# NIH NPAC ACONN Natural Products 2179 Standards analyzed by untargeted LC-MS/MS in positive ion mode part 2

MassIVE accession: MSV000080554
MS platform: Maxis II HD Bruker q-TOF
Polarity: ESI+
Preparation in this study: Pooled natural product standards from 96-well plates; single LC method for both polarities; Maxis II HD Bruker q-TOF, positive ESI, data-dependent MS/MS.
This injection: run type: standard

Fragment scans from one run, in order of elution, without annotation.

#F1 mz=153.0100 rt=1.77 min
78.997 55
79.020 15
97.008 100
101.013 37
104.994 24
108.988 11
109.012 21
110.017 13
118.984 7
122.972 16
123.010 28
139.004 8
140.981 11
141.016 36

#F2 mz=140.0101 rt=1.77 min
78.957 10
80.987 12
91.995 18
97.007 100
99.003 95
100.006 13
101.994 16
106.990 11
111.006 12
117.015 52
118.995 14
119.014 33
124.967 69
129.967 14

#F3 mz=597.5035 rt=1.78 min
136.935 7
154.983 11
451.498 13
496.927 7
505.343 7
519.490 23
519.725 10
519.997 10
528.497 100
529.007 18
529.499 10
537.506 22
545.510 8
565.966 13

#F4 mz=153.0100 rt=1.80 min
78.996 45
97.008 100
101.010 22
104.995 17
105.998 11
106.971 9
108.992 10
110.018 34
118.014 18
123.007 23
138.998 16
140.981 14
141.017 20
141.987 20

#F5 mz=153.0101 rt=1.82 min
78.995 15
90.980 14
97.007 100
101.016 23
104.962 12
104.994 24
108.990 38
109.016 17
110.019 19
118.018 27
123.008 14
123.978 12
140.981 32
141.985 13

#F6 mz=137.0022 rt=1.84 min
76.997 5
77.987 27
86.003 35
86.965 6
86.993 80
87.997 9
95.008 100
95.099 5
95.999 90
97.006 24
104.015 36
116.005 34
120.964 10
125.013 6

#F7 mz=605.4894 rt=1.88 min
152.947 63
153.941 9
155.933 30
168.962 17
170.958 100
188.967 22
247.930 11
321.930 12
545.492 96
545.989 25
546.497 10
565.965 10
566.480 8
575.495 12

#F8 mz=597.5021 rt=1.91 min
99.064 8
136.979 12
152.950 11
154.985 11
170.959 15
321.922 9
370.994 9
507.501 13
519.486 28
528.493 100
528.993 13
537.507 21
545.959 17
566.967 8

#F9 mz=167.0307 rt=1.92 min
78.974 18
83.061 20
88.968 21
95.022 38
98.000 17
100.001 100
101.997 38
109.007 37
111.004 49
138.019 25
139.001 23
150.949 24
153.957 18
157.007 35

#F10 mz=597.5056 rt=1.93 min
136.972 7
170.960 12
172.994 10
256.968 7
407.495 8
442.482 9
451.992 10
507.494 13
519.484 13
528.495 100
529.016 10
529.482 9
545.953 14
565.959 12

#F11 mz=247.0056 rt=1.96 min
90.902 15
108.914 24
125.002 24
140.996 21
143.011 33
143.983 32
153.894 34
159.007 100
168.917 48
168.991 41
171.906 29
186.928 57
187.001 79
189.913 26

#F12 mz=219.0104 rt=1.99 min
97.007 8
99.006 5
100.998 5
122.987 10
134.950 5
140.999 8
143.931 18
143.984 22
145.974 9
158.954 22
159.007 100
161.011 5
201.000 12
219.012 9

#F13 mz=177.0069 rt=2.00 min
86.003 35
86.997 17
87.998 7
95.009 100
96.006 27
97.004 8
104.014 52
105.012 17
106.010 6
116.006 19
117.005 12
117.998 7
126.009 7
147.008 8

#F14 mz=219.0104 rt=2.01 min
77.000 7
87.993 6
115.051 4
120.000 4
136.961 6
140.996 12
143.982 38
145.982 4
158.957 13
159.007 100
178.966 4
201.000 6
219.013 10

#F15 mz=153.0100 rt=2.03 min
78.996 27
79.024 14
88.992 28
90.981 12
92.942 12
97.007 100
101.012 13
104.951 17
104.995 12
123.009 49
123.975 16
140.979 73
141.016 33
142.997 16

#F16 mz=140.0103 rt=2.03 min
78.998 41
90.989 10
90.999 11
97.007 100
98.027 9
99.003 32
101.995 14
110.010 34
110.995 9
118.997 12
119.021 12
122.971 11
123.975 9
124.967 29

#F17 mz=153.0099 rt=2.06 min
78.996 24
97.008 100
101.013 13
104.959 7
104.995 11
109.012 27
110.017 23
118.017 10
123.008 39
132.016 9
139.001 12
140.981 28
141.017 20
141.989 12

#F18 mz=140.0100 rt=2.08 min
78.996 32
88.992 16
97.008 100
99.001 51
101.992 21
102.997 11
105.965 8
106.953 8
109.015 16
110.008 9
115.007 13
120.982 9
124.967 33
124.990 13

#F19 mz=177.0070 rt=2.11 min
86.003 20
86.995 20
95.009 100
96.005 33
97.004 19
104.014 47
105.012 14
108.995 8
116.006 18
117.004 20
118.001 10
125.011 14
126.011 7
147.004 7

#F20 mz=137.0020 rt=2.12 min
76.997 5
77.987 28
86.003 18
86.992 60
87.995 8
95.009 100
95.999 73
97.006 18
104.014 42
106.999 5
108.010 10
116.007 8
125.011 5

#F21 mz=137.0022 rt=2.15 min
76.998 8
77.987 38
85.979 7
86.003 63
86.993 98
95.009 99
95.999 100
96.105 7
97.001 16
99.009 9
102.951 7
104.015 66
116.006 12
125.012 10

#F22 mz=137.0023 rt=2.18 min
74.012 6
76.998 11
77.986 23
86.003 23
86.992 75
87.928 9
87.994 6
95.009 100
95.999 83
104.014 34
116.007 11
125.013 10

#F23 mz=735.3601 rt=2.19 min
123.082 41
145.101 42
177.090 34
249.164 29
269.204 27
285.186 27
301.182 29
369.229 28
387.242 35
423.256 63
441.269 53
459.283 32
460.281 34
477.288 100

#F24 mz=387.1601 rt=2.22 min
98.976 19
116.989 14
117.068 11
142.079 14
145.097 16
177.007 16
211.028 13
237.032 17
321.141 24
330.148 23
339.149 92
348.153 100
348.656 45
349.153 24

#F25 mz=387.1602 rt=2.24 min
98.976 34
105.045 35
136.974 34
145.103 23
152.945 20
170.956 34
183.033 21
188.967 23
230.956 23
237.030 23
330.144 57
339.146 55
348.153 100
348.653 25

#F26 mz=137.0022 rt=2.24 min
77.986 46
86.003 12
86.992 100
87.928 17
93.009 4
95.009 98
95.998 65
96.986 5
97.005 17
99.008 5
104.014 50
113.021 5
116.005 20
125.012 4

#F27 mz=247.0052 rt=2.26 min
90.904 10
125.001 21
125.973 12
140.994 16
143.011 51
143.986 32
153.895 32
159.008 100
168.918 38
168.991 19
171.906 35
186.928 67
187.003 79
189.913 15

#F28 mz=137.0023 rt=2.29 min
76.993 12
77.987 25
86.002 34
86.993 94
87.996 9
95.009 100
95.998 60
96.064 4
97.007 5
99.007 8
102.954 6
104.014 50
116.008 12
125.011 7

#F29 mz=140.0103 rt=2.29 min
79.018 5
80.993 15
88.992 6
89.988 5
90.948 8
95.991 6
97.007 100
99.001 40
110.011 6
115.010 5
119.013 6
122.970 5
123.978 7
124.963 15

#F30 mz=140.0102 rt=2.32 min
76.963 12
78.996 22
80.994 17
89.926 11
90.987 13
97.009 67
99.005 100
117.011 14
118.986 18
121.999 11
122.952 12
122.968 11
123.980 13
124.963 42

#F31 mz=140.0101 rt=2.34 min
78.999 36
80.990 30
88.992 12
97.007 100
99.003 79
106.959 18
110.008 23
115.017 32
117.012 8
119.015 15
122.984 19
124.966 44
125.970 21
129.968 9

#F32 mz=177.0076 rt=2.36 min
86.003 32
86.995 16
95.009 100
96.005 34
97.003 15
104.014 45
105.012 11
107.000 9
116.006 30
117.004 19
118.000 12
125.010 12
126.010 11
147.006 15

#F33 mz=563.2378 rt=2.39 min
189.040 4
209.049 4
211.064 5
227.060 16
229.075 10
245.070 56
246.071 5
247.086 34
263.081 45
301.096 40
302.098 5
319.107 100
320.115 6
563.239 27

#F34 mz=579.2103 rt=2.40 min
225.021 8
243.031 16
245.048 24
261.042 87
262.043 13
263.053 11
275.059 7
279.053 34
287.058 11
299.059 17
317.069 100
318.072 6
319.071 8
335.077 13

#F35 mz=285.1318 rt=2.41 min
78.040 15
92.976 14
145.098 26
148.102 17
152.987 14
167.058 15
175.122 21
191.116 26
202.040 40
211.021 15
235.012 17
237.077 21
258.044 15
285.135 100

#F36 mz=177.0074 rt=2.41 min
86.003 31
86.998 17
87.998 12
95.009 100
96.007 28
97.004 11
104.014 33
108.995 9
116.006 18
117.004 17
118.001 10
125.011 13
126.008 10
147.005 10

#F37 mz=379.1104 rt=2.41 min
159.018 11
171.035 15
189.045 19
211.062 16
227.059 32
229.066 17
245.067 38
247.087 100
248.098 12
259.055 12
263.084 27
301.095 38
319.111 71
320.111 17

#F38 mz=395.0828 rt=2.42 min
160.990 44
179.000 40
197.016 48
215.022 100
227.036 31
239.009 26
245.050 73
257.017 67
261.042 91
262.047 27
275.026 95
279.053 28
317.068 61
335.082 50

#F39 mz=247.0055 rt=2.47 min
90.904 27
125.002 16
126.922 8
140.997 29
143.012 65
143.983 25
153.894 42
159.007 88
168.918 34
168.992 26
171.905 59
186.929 85
187.003 100
189.913 15

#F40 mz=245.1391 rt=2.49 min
79.053 36
91.055 32
93.071 34
121.102 60
123.004 27
135.117 31
141.016 51
143.015 44
145.103 30
157.011 100
159.009 55
166.995 26
184.930 25
185.006 68

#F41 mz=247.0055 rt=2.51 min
90.902 12
108.915 18
125.972 14
140.996 26
143.013 48
143.984 28
153.894 20
159.007 100
168.918 30
168.992 24
171.905 44
186.927 42
187.002 54
189.913 15

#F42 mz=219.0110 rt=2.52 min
110.984 6
140.942 5
140.999 6
143.983 46
158.958 13
159.007 100
219.009 7

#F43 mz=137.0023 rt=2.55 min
77.988 22
86.002 16
86.994 60
87.994 5
95.009 100
95.997 69
97.005 22
99.009 5
104.012 31
108.011 6
116.006 20
125.011 10

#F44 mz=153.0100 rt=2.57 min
78.997 12
88.999 7
90.980 12
97.008 100
101.014 25
104.995 27
109.012 21
118.016 7
123.977 16
127.002 10
133.916 7
140.979 21
141.013 11
141.987 26

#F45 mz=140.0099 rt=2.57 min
78.996 11
80.991 14
88.992 14
93.977 9
96.993 15
97.007 40
98.005 8
99.004 100
108.934 9
110.007 19
117.016 8
118.994 9
119.015 19
124.964 29

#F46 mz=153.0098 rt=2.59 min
78.996 22
90.979 13
97.007 100
101.012 38
104.960 11
104.993 18
105.998 9
106.977 11
123.008 41
132.003 10
138.999 13
140.981 29
141.019 21
142.978 10

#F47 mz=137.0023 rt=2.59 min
76.997 8
77.987 38
78.013 5
78.985 7
86.002 28
86.993 81
95.009 80
95.998 100
98.995 4
102.954 4
104.015 52
107.985 6
116.006 21
125.012 5

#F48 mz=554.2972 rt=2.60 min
137.046 100
138.046 4
209.131 4
251.144 6
269.152 4
364.229 5
382.236 6
554.301 54

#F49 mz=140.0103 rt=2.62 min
78.981 8
78.997 51
79.024 20
81.003 15
88.993 12
89.997 15
94.972 8
97.008 46
99.002 100
106.953 13
109.029 20
109.939 8
117.013 12
124.966 14

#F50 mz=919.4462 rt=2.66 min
333.080 26
335.096 22
471.223 100
472.226 19

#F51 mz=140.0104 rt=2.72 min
78.997 16
80.990 7
88.991 15
97.007 100
99.003 51
101.009 5
105.963 6
109.968 10
110.011 30
119.015 9
122.982 7
124.970 26
125.970 8
132.054 8

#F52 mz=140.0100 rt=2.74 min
78.996 31
80.992 21
89.986 21
90.989 20
97.009 100
99.002 71
100.998 22
106.953 38
110.011 19
117.013 24
118.995 33
122.987 27
124.964 29
125.975 20

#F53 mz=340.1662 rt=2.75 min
127.052 10
143.000 12
148.070 14
183.064 12
185.069 42
198.089 100
206.158 11
212.103 15
214.128 13
241.126 13
252.101 13
284.105 55
306.202 13
340.163 56

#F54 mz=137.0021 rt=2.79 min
77.000 8
77.989 11
86.003 23
86.992 71
95.009 100
95.999 64
97.004 19
97.998 6
99.005 12
104.015 55
108.012 11
116.008 12
116.992 6
125.012 26

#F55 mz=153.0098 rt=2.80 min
74.927 12
78.996 26
79.022 9
84.990 9
88.990 8
97.008 100
104.960 10
109.012 13
110.018 8
118.016 9
123.008 20
124.984 15
141.019 8
150.963 28

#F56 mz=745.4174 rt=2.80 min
79.020 100
119.083 26
133.099 16
175.150 30
177.134 17
187.144 23
199.147 20
201.164 20
203.181 33
235.165 17
421.323 17
423.323 30
451.324 65
469.331 29

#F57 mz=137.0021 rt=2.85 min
76.996 10
77.987 26
81.998 7
86.003 27
86.993 100
87.927 9
87.994 10
95.010 94
95.999 55
104.013 33
106.998 8
108.013 9
116.007 32
125.011 12

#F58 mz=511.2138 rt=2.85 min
79.022 100
80.026 18
105.071 25
119.053 22
123.131 17
168.969 20
176.080 17
179.021 23
201.008 17
208.143 17
243.115 19
257.125 17
415.229 18
509.301 16

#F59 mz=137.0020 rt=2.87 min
76.998 11
77.986 31
85.921 7
86.003 24
86.993 100
87.928 7
87.997 8
95.008 91
95.999 72
99.005 6
104.015 43
109.000 6
116.005 24
125.013 8

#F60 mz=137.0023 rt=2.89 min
77.987 26
86.003 18
86.993 85
87.995 19
95.009 100
95.998 73
99.012 4
104.015 67
116.004 11
125.009 6
